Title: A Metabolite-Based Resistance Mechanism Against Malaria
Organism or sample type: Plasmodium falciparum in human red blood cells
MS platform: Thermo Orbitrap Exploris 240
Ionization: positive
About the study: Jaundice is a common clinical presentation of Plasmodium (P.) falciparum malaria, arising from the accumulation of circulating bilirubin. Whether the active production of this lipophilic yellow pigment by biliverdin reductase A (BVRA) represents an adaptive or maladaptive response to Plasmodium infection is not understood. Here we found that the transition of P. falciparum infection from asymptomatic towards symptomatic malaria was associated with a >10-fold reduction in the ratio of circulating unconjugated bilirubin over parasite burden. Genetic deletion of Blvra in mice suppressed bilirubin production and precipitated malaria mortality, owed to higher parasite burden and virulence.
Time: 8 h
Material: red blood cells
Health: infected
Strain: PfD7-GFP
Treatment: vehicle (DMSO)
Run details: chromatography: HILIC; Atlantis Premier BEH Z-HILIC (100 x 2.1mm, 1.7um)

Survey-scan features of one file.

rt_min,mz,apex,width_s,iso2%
17.15,759.7015,2.3e5,22,-
17.15,887.2906,2.2e5,28,-
17.15,888.8792,2.2e5,14,-
17.15,845.1629,2.2e5,6,-
17.15,794.2609,2.0e5,18,-
17.15,795.6304,1.9e5,7,-
17.15,800.5240,1.9e5,13,-
17.15,839.7766,1.9e5,32,-
17.15,758.2012,1.8e5,11,-
17.15,184.0730,1.8e5,44,-
17.15,805.9533,1.7e5,6,-
17.15,795.3686,1.4e5,10,-
17.15,88.5504,1.2e5,28,-
17.15,98.9810,1.0e5,7,-
17.15,839.8849,1.0e5,6,-
17.16,796.3688,4.9e5,7,-
17.16,813.0568,4.4e5,5,-
17.16,794.8938,4.3e5,6,-
17.16,798.9452,3.1e5,17,-
17.16,893.5275,2.7e5,4,-
17.16,888.4102,2.5e5,12,-
17.16,886.5250,2.4e5,9,-
17.16,779.6084,2.4e5,15,-
17.16,850.1121,2.2e5,6,-
17.16,756.4504,2.0e5,12,-
17.16,758.3002,2.0e5,8,-
17.16,798.8932,1.9e5,10,-
17.16,886.2318,1.7e5,15,-
17.16,800.5766,1.6e5,15,-
17.16,888.4683,1.5e5,6,-
17.16,798.7367,1.5e5,12,-
17.16,795.6836,1.2e5,18,-
17.16,803.3113,1.2e5,6,-
17.16,93.4574,1.1e5,24,-
17.16,779.3347,1.1e5,8,-
17.18,891.2350,5.3e5,25,-
17.18,688.5017,3.1e5,9,-
17.18,839.1083,3.1e5,12,-
17.18,794.9992,2.7e5,26,-
17.18,841.9988,2.7e5,16,-
17.18,837.2756,2.3e5,12,-
17.18,93.4698,2.2e5,42,-
17.18,845.5506,1.8e5,15,-
17.18,837.1082,1.6e5,9,-
17.18,772.6046,1.4e5,7,-
17.18,795.1051,1.4e5,6,-
17.18,847.3835,1.4e5,10,-
17.18,845.9953,1.3e5,16,-
17.19,846.8297,3.2e5,18,-
17.19,805.7925,2.5e5,15,-
17.19,896.5842,2.4e5,12,-
17.19,256.1751,1.0e5,4,-
17.21,799.0524,4.9e5,19,-
17.21,721.4303,4.2e5,14,-
17.21,794.8407,4.0e5,4,-
17.21,846.9962,3.1e5,25,-
17.21,838.1076,3.1e5,40,-
17.21,798.9978,2.4e5,10,-
17.21,756.3995,2.4e5,8,-
17.21,805.6348,2.2e5,16,-
17.21,186.9807,2.1e5,75,-
17.21,838.3859,2.0e5,7,-
17.21,721.5256,2.0e5,27,-
17.21,779.7919,1.9e5,10,-
17.21,893.8193,1.9e5,11,-
17.21,892.8190,1.6e5,6,-
17.21,723.4780,1.5e5,12,-
17.21,845.9413,1.3e5,6,-
17.21,836.3272,1.3e5,7,-
17.21,836.8842,1.0e5,6,-
17.23,842.1107,3.6e5,17,-
17.23,857.5689,3.0e5,13,-
17.23,891.2943,2.9e5,17,-
17.23,802.3123,2.7e5,12,-
17.23,813.2150,2.5e5,19,-
17.23,843.1627,2.1e5,6,-
17.23,887.4077,1.9e5,14,-
17.23,802.4712,1.8e5,10,-
17.24,843.8326,5.0e5,15,-
17.24,889.8214,4.8e5,10,-
17.24,723.3351,3.3e5,14,-
17.24,850.2808,3.2e5,17,-
17.24,858.1699,3.0e5,29,-
17.24,844.1628,3.0e5,5,-
17.24,813.1621,2.7e5,10,-
17.24,798.6310,2.7e5,20,-
17.24,800.1550,2.6e5,22,-
17.24,802.2086,2.5e5,11,-
17.24,800.3659,2.4e5,18,-
17.24,889.4677,2.3e5,5,-
17.24,802.3643,2.2e5,17,-
17.24,755.0491,2.2e5,17,-
17.24,889.1733,2.1e5,9,-
17.24,794.0497,2.1e5,15,-
17.24,794.4725,2.0e5,21,-
17.24,800.1027,2.0e5,28,-
17.24,794.3143,1.9e5,17,-
17.24,756.3496,1.8e5,21,-
17.24,793.3670,1.7e5,7,-
17.24,802.5241,1.6e5,8,-
17.24,896.8169,1.3e5,9,-
17.24,688.5472,1.2e5,7,-
17.26,840.2773,4.9e5,14,-
17.26,839.0538,4.2e5,19,-
17.26,846.8851,3.0e5,15,-
17.26,838.2187,2.7e5,13,-
17.26,890.2925,2.2e5,16,-
17.26,845.0516,2.1e5,12,-
17.26,888.9404,1.4e5,12,-
17.26,845.4401,1.3e5,4,-
17.27,842.1661,4.9e5,14,-
17.27,893.1750,4.4e5,12,-
17.27,890.0574,3.1e5,10,-
17.27,839.6653,2.7e5,15,-
17.27,847.0525,2.5e5,17,-
17.27,893.6425,2.4e5,15,-
17.27,888.0554,2.4e5,23,-
17.27,858.1146,2.3e5,23,-
17.27,888.8214,2.3e5,4,-
17.27,756.5004,2.0e5,14,-
17.27,839.5538,1.9e5,17,-
17.27,850.5577,1.8e5,10,-
17.27,76.0391,1.7e5,74,-
17.27,887.8788,1.6e5,7,-
17.27,757.7508,1.4e5,9,-
17.27,98.9613,1.3e5,16,-
17.29,857.3675,3.6e5,29,-
17.29,802.2605,3.2e5,22,-
17.29,893.9954,3.1e5,10,-
17.29,892.9375,2.9e5,12,-
17.29,839.4424,2.4e5,10,-
17.29,887.2318,2.0e5,24,-
17.29,760.2983,1.8e5,9,-
17.29,805.4756,1.6e5,7,-
17.29,779.8817,1.6e5,13,-
17.29,894.7603,1.5e5,7,-
17.29,793.2607,1.3e5,11,-
17.29,888.5850,1.1e5,6,-
17.30,841.8891,3.7e5,16,-
17.30,800.2071,3.6e5,6,-
17.30,64.0156,2.5e5,103,-
17.30,858.0578,2.1e5,9,-
17.30,893.5860,2.0e5,5,-
17.30,721.0469,1.9e5,8,-
17.30,759.2001,1.9e5,6,-
17.30,840.8295,1.7e5,5,-
17.32,887.9384,2.9e5,5,-
17.32,800.4182,2.9e5,8,-
17.32,838.2748,2.6e5,13,-
17.32,893.8775,2.5e5,29,-
17.32,888.9973,2.3e5,10,-
17.32,795.8406,2.3e5,9,-
17.32,795.9460,2.1e5,14,-
17.32,887.1735,2.1e5,19,-
17.32,723.4305,2.1e5,10,-
17.32,760.0989,1.8e5,6,-
17.32,846.5503,1.7e5,13,-
17.32,840.0544,1.7e5,15,-
17.32,850.6142,1.7e5,12,-
17.32,800.6829,1.7e5,6,-
17.32,845.6609,1.4e5,12,-
17.32,892.7613,1.3e5,13,-
17.32,798.7894,1.2e5,5,-
17.33,796.4206,4.3e5,18,-
17.33,889.7045,4.0e5,38,-
17.33,896.6432,2.7e5,12,-
17.33,858.2255,2.7e5,9,-
17.33,757.7017,2.5e5,11,-
17.33,805.7405,2.3e5,6,-
17.33,891.4698,2.2e5,17,-
17.33,888.4667,2.2e5,6,-
17.33,688.5010,2.1e5,6,-
17.33,850.2249,2.0e5,12,-
17.33,887.5834,2.0e5,12,-
17.33,893.7593,2.0e5,10,-
17.33,793.8394,1.8e5,15,-
17.33,839.8315,1.5e5,20,-
17.33,887.7601,1.4e5,8,-
17.33,796.6307,1.4e5,6,-
17.33,836.6655,9.4e4,6,-
17.35,798.1044,4.7e5,6,-
17.35,841.8343,4.2e5,8,-
17.35,850.3358,3.7e5,8,-
17.35,888.2322,3.5e5,14,-
17.35,756.9505,2.8e5,7,-
17.35,757.0003,2.7e5,11,-
17.35,765.4540,2.4e5,13,-
17.35,837.1635,2.2e5,11,-
17.35,755.0995,2.1e5,19,-
17.35,837.4420,2.1e5,8,-
17.35,794.2069,2.1e5,7,-
17.35,723.2875,2.1e5,17,-
17.35,797.6851,2.1e5,11,-
17.35,837.0525,1.8e5,11,-
17.35,794.4195,1.8e5,6,-
17.35,847.7749,1.6e5,6,-
17.35,888.8804,1.5e5,7,-
17.35,837.7744,1.5e5,9,-
17.35,93.5006,1.4e5,35,-
17.35,836.2203,1.4e5,9,-
